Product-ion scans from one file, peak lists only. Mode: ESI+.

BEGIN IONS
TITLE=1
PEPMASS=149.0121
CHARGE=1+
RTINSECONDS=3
121.0400 3
121.0288 13
120.9812 6
105.9635 4
102.9708 17
84.9604 100
END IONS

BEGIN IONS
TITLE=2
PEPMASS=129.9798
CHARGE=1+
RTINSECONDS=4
127.0350 4
118.9678 9
117.9802 16
116.9724 27
115.9645 6
115.0151 17
114.9567 7
113.0194 6
104.9487 7
88.1128 4
85.0849 9
84.0815 100
57.9357 3
END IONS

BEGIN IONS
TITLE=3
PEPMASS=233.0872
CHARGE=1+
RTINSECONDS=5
233.0876 100
223.9042 1
223.0856 11
219.0279 6
213.9198 2
205.0750 24
205.0387 1
205.0123 3
194.9120 1
191.0766 2
189.0174 3
185.9253 2
175.0011 1
165.0438 11
158.9280 2
147.0331 13
133.0175 2
88.9917 2
84.9604 6
70.9812 6
62.9825 4
56.9657 9
END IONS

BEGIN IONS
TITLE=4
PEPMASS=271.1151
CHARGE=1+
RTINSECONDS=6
271.1156 100
260.9328 33
197.0788 58
186.2217 37
170.0907 17
133.9377 18
123.0421 41
122.0264 22
112.1086 17
98.0564 17
90.0468 17
84.9604 25
61.9766 18
57.0707 24
51.0047 14
END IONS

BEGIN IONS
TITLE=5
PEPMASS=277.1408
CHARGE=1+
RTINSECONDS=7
277.1414 100
262.9291 14
244.1165 4
203.1048 5
114.1086 5
89.8994 5
87.0630 4
84.9606 7
54.9054 3
51.9654 3
50.0253 3
END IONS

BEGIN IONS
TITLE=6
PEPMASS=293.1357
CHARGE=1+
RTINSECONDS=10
293.1364 100
289.8926 4
235.0939 7
233.1155 4
209.0175 5
193.8831 5
134.8791 4
104.8633 4
55.0401 3
52.0408 3
END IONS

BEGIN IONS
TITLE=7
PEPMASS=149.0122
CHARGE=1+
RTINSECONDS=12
121.0288 17
120.9814 6
107.0860 4
102.9708 16
84.9604 100
56.9656 3
END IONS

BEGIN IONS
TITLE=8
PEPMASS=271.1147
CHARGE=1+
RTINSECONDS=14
271.1154 100
265.1522 12
240.7642 12
197.0788 48
186.2220 17
137.0576 23
125.0214 16
123.0418 24
106.1269 9
84.9604 25
83.0862 12
83.0112 16
81.9527 9
56.9892 9
56.9655 10
53.0474 8
END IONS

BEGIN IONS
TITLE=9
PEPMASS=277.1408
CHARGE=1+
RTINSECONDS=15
277.1411 100
262.9286 10
235.1698 5
225.1821 3
185.7799 4
76.9881 3
76.8911 3
END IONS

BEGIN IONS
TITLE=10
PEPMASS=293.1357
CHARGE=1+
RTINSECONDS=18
293.1360 100
268.2501 5
235.0945 9
190.8267 5
131.0216 5
125.0080 5
112.0923 5
60.9728 4
END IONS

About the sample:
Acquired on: Q Exactive
Preparation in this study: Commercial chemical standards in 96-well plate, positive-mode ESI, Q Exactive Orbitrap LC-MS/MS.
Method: positive ESI, Q Exactive Orbitrap
Run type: standard
Material: N-ALPHA-ACETYLLYSINE
Project: MSMS-Chooser - GNPS00005
MassIVE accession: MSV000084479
